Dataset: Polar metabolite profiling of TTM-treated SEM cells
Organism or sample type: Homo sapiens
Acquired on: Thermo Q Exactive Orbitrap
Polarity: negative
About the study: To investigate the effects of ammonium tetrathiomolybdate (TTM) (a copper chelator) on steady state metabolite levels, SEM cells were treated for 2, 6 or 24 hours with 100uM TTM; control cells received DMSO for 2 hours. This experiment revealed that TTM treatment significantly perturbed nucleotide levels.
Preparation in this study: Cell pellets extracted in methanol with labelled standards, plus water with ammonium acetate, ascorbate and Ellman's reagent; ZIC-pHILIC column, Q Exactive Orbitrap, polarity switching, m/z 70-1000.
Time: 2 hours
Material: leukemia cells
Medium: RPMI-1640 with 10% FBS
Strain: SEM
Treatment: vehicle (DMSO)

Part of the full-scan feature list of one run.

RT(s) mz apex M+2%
573 335.079 5.1e5 -
573 311.040 4.9e5 -
573 254.030 4.9e5 -
573 340.067 4.7e5 -
573 406.099 4.7e5 -
573 381.084 4.7e5 -
573 203.056 4.7e5 -
573 336.074 4.6e5 -
573 93.034 4.5e5 -
573 200.028 4.4e5 -
573 248.058 4.3e5 -
573 349.041 4.1e5 -
573 277.044 3.9e5 -
573 431.083 3.7e5 -
573 260.077 3.6e5 -
573 368.062 3.6e5 -
573 316.084 3.4e5 -
573 277.072 3.3e5 -
573 433.062 3.2e5 -
573 88.988 2.7e5 -
574 257.981 1.9e6 -
574 146.039 1.6e6 -
574 192.051 1.5e6 -
574 351.073 1.3e6 -
574 329.112 1.2e6 -
574 308.079 1.1e6 -
574 395.083 8.3e5 -
574 306.064 7.2e5 -
574 397.099 7.0e5 -
574 276.053 6.5e5 -
574 276.987 4.4e5 -
574 285.061 4.0e5 -
574 333.082 3.6e5 -
574 461.093 2.7e5 -
575 155.000 6.8e5 -
577 244.059 3.0e6 -
577 262.056 2.8e6 -
577 130.051 1.9e6 -
577 131.035 1.5e6 -
577 155.035 1.3e6 -
577 403.051 1.2e6 -
577 301.056 9.9e5 -
577 286.056 8.8e5 -
577 214.035 8.5e5 -
577 135.945 7.5e5 -
577 326.109 6.4e5 -
577 358.077 5.7e5 -
577 109.029 3.2e5 -
577 283.010 2.8e5 -
578 85.999 1.1e6 -
578 345.046 8.9e5 -
578 220.082 5.1e5 -
578 401.072 5.1e5 -
578 408.115 5.0e5 -
578 135.049 4.5e5 -
578 152.012 4.2e5 -
578 374.073 4.1e5 -
578 295.056 3.8e5 -
578 281.030 3.7e5 -
578 137.940 3.5e5 -
578 303.081 3.5e5 -
578 394.099 3.4e5 -
578 228.064 2.7e5 -
579 334.076 3.1e6 -
579 159.030 2.0e6 -
579 449.093 4.6e5 -
579 425.093 4.5e5 -
579 78.959 4.2e5 -
579 186.040 4.1e5 -
579 169.050 4.1e5 -
579 156.030 3.9e5 -
579 154.027 3.8e5 -
580 248.049 1.3e6 -
580 115.040 1.1e6 -
580 143.035 6.9e5 -
580 213.040 6.9e5 -
580 168.043 5.5e5 -
580 423.114 4.3e5 -
580 268.046 3.3e5 -
580 96.009 3.3e5 -
580 124.040 3.3e5 -
580 108.045 3.0e5 -
580 112.040 3.0e5 -
580 86.025 2.5e5 -
581 137.040 2.3e6 -
581 271.057 1.4e6 -
581 122.985 4.9e5 -
581 238.035 3.4e5 -
582 148.033 8.1e5 -
582 525.035 5.2e5 -
582 151.040 1.9e5 -
583 333.027 1.0e6 -
583 272.053 6.9e5 -
583 334.059 5.7e5 -
583 166.014 5.1e5 -
583 493.063 4.5e5 -
583 352.997 3.2e5 -
583 180.030 2.8e5 -
585 364.057 1.3e6 -
585 686.123 7.0e5 -
